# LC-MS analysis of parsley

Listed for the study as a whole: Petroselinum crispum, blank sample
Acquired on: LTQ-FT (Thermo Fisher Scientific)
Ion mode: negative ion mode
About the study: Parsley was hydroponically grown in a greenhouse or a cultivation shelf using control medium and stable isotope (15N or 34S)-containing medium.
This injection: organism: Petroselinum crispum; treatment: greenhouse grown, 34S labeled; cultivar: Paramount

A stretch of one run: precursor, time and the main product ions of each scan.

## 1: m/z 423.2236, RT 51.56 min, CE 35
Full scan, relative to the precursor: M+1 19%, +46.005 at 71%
      Ion m/z    Relative %
     161.0058            19
     291.1990           100

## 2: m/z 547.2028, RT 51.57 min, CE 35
      Ion m/z    Relative %
     199.0508             4
     241.1751             4
     253.0471            52
     295.0640             7
     299.0842            72
     502.9714           100

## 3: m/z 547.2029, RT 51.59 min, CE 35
      Ion m/z    Relative %
     199.1307             5
     241.1699             6
     253.1164            60
     295.1129             7
     299.0979            75
     502.9291           100

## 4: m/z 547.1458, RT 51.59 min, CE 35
      Ion m/z    Relative %
     199.1630             8
     241.2207             7
     253.0975            80
     295.1011            10
     299.1010            84
     325.1808             4
     502.9727           100

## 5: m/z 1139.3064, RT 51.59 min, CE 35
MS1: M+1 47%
      Ion m/z    Relative %
     520.4269            98
     593.2356            55
    1121.4603           100

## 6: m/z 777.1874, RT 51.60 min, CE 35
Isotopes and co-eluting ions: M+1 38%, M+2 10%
      Ion m/z    Relative %
     733.1284           100

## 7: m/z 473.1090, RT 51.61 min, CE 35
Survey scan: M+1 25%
      Ion m/z    Relative %
     268.0804            20
     269.0772           100
     413.1077            18

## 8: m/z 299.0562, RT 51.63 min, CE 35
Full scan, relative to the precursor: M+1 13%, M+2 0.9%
      Ion m/z    Relative %
     284.0628           100

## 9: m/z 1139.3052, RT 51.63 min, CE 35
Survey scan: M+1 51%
      Ion m/z    Relative %
     374.1682            23
     507.4326            23
    1103.4644           100

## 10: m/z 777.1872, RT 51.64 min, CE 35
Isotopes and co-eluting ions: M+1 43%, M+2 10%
      Ion m/z    Relative %
     733.1784           100

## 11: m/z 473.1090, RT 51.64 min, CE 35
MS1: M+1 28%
      Ion m/z    Relative %
     268.0484            18
     269.0793           100
     413.1616            16

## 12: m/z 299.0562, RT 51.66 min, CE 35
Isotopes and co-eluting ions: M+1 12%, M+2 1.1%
      Ion m/z    Relative %
     284.1039           100
